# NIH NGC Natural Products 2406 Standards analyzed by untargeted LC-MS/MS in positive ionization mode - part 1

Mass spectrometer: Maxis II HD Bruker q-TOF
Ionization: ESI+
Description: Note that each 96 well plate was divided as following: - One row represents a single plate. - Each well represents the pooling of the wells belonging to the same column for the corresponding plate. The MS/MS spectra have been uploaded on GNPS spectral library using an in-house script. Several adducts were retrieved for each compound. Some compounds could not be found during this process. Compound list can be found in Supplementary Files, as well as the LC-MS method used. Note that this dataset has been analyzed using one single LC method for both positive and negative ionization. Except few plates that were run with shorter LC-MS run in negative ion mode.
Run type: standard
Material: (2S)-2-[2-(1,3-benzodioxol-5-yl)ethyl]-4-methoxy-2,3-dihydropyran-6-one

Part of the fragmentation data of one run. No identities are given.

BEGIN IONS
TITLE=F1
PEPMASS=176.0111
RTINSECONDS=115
77.986 10
78.994 6
86.004 52
95.008 57
95.996 16
96.870 8
97.009 11
99.979 7
104.015 100
106.993 10
107.065 5
107.976 15
114.942 3
116.006 46
118.944 7
125.012 37
138.977 9
141.995 9
END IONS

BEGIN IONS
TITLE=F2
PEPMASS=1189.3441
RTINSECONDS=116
295.064 9
325.071 24
337.072 20
355.080 20
379.082 29
380.085 8
391.082 13
403.081 11
409.090 19
421.092 13
427.103 14
439.102 16
457.114 33
458.117 11
475.126 19
499.125 11
541.138 11
559.144 18
577.155 42
578.156 14
595.166 100
596.170 25
END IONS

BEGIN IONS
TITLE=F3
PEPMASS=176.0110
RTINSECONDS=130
77.001 10
79.019 3
85.923 2
85.938 2
86.004 22
86.992 9
87.993 3
95.010 100
96.000 3
98.010 3
104.015 22
105.012 4
107.003 6
116.007 19
120.000 2
120.967 4
125.011 9
146.007 6
155.944 4
170.975 4
END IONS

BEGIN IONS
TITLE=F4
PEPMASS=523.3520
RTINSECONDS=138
93.070 61
95.085 48
105.073 54
107.086 48
109.101 57
119.086 43
121.101 30
133.104 27
135.117 41
137.097 19
147.119 46
149.135 28
159.116 21
161.132 50
245.236 19
271.243 33
289.252 100
290.258 22
307.263 48
331.046 34
361.093 89
362.099 21
END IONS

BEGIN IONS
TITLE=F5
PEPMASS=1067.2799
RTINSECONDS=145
171.069 4
189.075 3
271.060 100
272.064 13
287.054 8
433.110 3
447.094 27
448.093 7
END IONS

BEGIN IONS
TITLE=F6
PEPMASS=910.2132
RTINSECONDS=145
271.061 100
272.064 13
447.093 36
448.098 6
END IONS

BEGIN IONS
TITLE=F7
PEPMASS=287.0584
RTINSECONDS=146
101.060 8
107.047 7
119.001 6
120.019 5
121.040 5
128.064 5
135.011 8
135.047 12
137.021 5
153.017 89
154.031 11
158.070 5
171.042 5
179.032 5
179.147 8
187.120 5
199.034 6
205.033 7
213.054 7
219.011 6
231.086 6
287.059 100
END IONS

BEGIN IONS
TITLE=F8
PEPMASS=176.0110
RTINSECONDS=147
77.000 9
78.993 4
79.014 3
86.005 22
87.999 3
95.010 100
95.998 6
97.005 6
103.989 10
104.015 39
106.905 3
107.994 5
116.007 23
117.008 7
125.010 8
146.007 5
END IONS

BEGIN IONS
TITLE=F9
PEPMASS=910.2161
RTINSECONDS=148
169.019 3
190.828 2
241.089 2
271.061 100
272.063 19
302.146 2
447.094 33
448.091 4
END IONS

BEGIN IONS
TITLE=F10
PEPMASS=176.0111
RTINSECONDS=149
76.985 6
77.001 7
86.006 29
86.995 17
95.010 100
95.998 15
96.997 3
99.043 8
100.965 4
104.014 45
116.005 30
124.969 2
125.011 18
146.008 27
END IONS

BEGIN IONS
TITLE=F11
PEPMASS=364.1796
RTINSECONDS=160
141.079 5
145.024 5
158.098 5
159.041 9
171.042 25
187.038 38
189.055 5
199.039 77
200.041 7
213.052 16
213.092 16
227.072 12
228.079 10
229.087 39
230.086 6
241.087 63
242.088 11
255.129 5
283.131 100
284.137 5
301.144 41
302.148 7
END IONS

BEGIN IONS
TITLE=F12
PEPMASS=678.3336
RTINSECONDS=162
199.036 2
223.075 2
225.091 4
241.085 44
242.090 5
253.084 5
295.132 20
296.136 4
313.142 100
314.145 13
END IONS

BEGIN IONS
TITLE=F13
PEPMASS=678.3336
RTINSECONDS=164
187.039 3
199.039 2
223.076 2
225.090 2
241.086 36
242.089 6
253.086 7
295.133 21
296.136 3
313.144 100
314.147 14
331.154 5
END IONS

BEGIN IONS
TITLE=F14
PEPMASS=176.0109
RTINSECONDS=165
77.004 6
77.988 3
86.004 53
86.995 20
95.010 100
96.013 5
98.988 6
99.006 5
100.980 7
102.955 5
104.016 32
106.996 9
115.840 5
115.938 4
116.006 19
116.138 4
116.996 4
117.958 3
125.014 13
127.006 5
129.007 8
146.009 11
END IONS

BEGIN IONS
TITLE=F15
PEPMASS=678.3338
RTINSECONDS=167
187.041 5
199.039 17
211.077 4
223.078 3
225.091 4
229.084 5
241.087 58
242.089 8
243.102 2
253.089 15
254.090 4
271.097 4
295.134 46
296.136 8
313.146 100
314.147 14
331.155 19
350.134 2
END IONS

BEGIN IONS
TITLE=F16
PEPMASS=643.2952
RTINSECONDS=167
187.036 11
199.040 19
209.059 8
212.085 8
213.058 7
226.092 9
241.085 100
242.087 7
247.076 13
253.092 27
255.098 12
260.095 6
267.140 9
283.138 13
295.076 6
295.134 35
313.067 15
313.142 42
315.159 9
477.669 13
507.465 7
607.282 18
END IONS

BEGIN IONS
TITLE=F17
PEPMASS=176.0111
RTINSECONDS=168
77.002 11
77.986 8
86.005 39
86.996 11
91.964 4
95.011 100
95.091 4
95.112 5
95.987 4
96.006 5
96.940 4
102.954 3
104.015 63
105.017 4
107.000 3
110.015 4
116.008 46
117.998 3
118.949 2
125.001 10
127.004 3
146.011 9
END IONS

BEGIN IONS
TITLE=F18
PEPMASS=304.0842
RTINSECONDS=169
79.021 8
81.893 6
95.053 8
121.032 23
124.017 7
127.025 5
138.057 17
150.956 6
152.010 16
161.060 4
166.924 5
166.999 4
167.035 100
168.033 4
170.021 16
182.057 4
183.019 6
183.993 6
186.000 4
227.111 5
235.033 4
245.048 4
END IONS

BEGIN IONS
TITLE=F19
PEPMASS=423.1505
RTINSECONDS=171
104.059 7
129.072 10
131.048 12
132.057 6
133.067 10
149.063 6
150.068 37
159.046 9
171.041 6
183.044 12
187.041 17
199.041 12
200.052 7
201.023 23
215.073 13
223.078 6
229.054 100
241.089 34
253.088 13
271.095 6
295.137 6
313.140 10
END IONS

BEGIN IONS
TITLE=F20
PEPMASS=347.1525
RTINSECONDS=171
131.051 24
141.073 20
171.045 23
187.039 76
199.038 71
200.044 24
203.068 23
212.056 17
215.072 54
216.083 22
220.902 26
227.073 25
229.047 23
229.088 25
230.100 19
241.086 100
253.087 34
269.078 43
271.062 26
295.135 47
312.138 27
313.152 35
END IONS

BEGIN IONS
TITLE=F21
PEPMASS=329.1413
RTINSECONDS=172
98.975 8
115.054 21
116.065 11
127.056 6
143.050 21
154.082 7
171.046 100
179.089 10
180.089 7
182.072 15
182.102 8
183.048 8
187.034 7
199.042 58
200.047 6
213.044 7
225.097 8
237.058 7
241.087 10
253.084 9
257.080 6
271.096 18
END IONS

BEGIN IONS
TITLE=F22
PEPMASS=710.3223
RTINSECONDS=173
136.064 3
215.075 2
223.076 3
225.088 3
227.071 2
239.072 2
241.086 40
242.091 8
253.087 7
255.106 4
295.136 24
296.141 3
313.081 3
313.146 100
314.150 21
347.153 9
348.157 2
364.175 3
END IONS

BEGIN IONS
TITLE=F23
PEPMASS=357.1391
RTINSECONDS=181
79.019 8
102.050 11
103.050 8
105.028 8
106.047 13
110.068 19
131.045 44
135.045 100
137.048 16
149.063 8
161.062 68
162.065 24
180.047 12
218.056 10
228.074 11
231.096 13
241.857 12
247.090 9
277.100 17
278.106 15
279.126 16
312.173 8
END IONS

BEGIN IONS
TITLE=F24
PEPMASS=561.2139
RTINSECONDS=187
285.108 100
286.112 10
299.088 19
END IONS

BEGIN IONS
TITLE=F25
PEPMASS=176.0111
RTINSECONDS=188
77.001 7
77.988 10
81.996 3
86.004 31
86.996 3
87.996 3
92.936 3
94.965 3
95.009 100
95.999 20
99.001 3
100.980 3
101.935 3
104.015 39
107.002 5
109.987 2
116.005 43
118.991 5
125.010 13
137.000 2
146.005 3
147.003 3
END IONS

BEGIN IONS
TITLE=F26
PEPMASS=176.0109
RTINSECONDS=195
71.953 2
77.989 5
86.004 39
86.995 14
87.925 5
95.009 100
95.980 4
95.999 13
96.033 5
96.081 3
102.949 4
104.015 43
107.000 9
116.005 15
116.112 4
118.990 4
119.923 7
125.009 8
136.999 4
138.968 3
146.008 13
END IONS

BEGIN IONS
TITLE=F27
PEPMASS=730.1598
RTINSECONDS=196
83.053 3
241.090 5
270.049 36
285.075 100
286.081 23
323.023 3
326.007 8
327.157 3
341.032 3
344.012 8
359.044 26
360.058 8
362.029 15
377.051 23
378.057 3
577.053 4
592.064 4
607.083 9
610.084 4
611.117 3
625.098 24
676.308 4
END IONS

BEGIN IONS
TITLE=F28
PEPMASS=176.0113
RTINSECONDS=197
77.000 13
85.871 2
85.962 3
86.004 23
86.083 4
86.994 13
95.009 100
95.974 4
96.008 9
97.001 4
104.012 34
116.006 12
117.008 3
118.002 7
118.990 4
125.014 6
END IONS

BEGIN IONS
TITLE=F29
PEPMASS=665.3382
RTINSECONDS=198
187.074 11
260.092 16
293.078 14
321.113 19
337.140 11
361.142 43
365.135 27
379.151 33
401.168 16
417.206 41
419.192 22
435.209 35
437.190 43
457.245 21
475.241 21
492.245 21
493.259 45
494.252 23
531.314 20
548.314 21
549.317 100
550.327 30
END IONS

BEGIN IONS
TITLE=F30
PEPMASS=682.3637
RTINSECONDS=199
189.089 17
231.082 13
241.116 12
271.113 12
287.160 12
293.087 24
316.160 14
347.113 15
361.147 20
364.128 12
365.101 33
395.102 13
403.191 13
422.188 20
437.192 18
449.052 12
492.255 33
493.255 32
494.260 16
548.306 49
549.312 100
550.308 16
END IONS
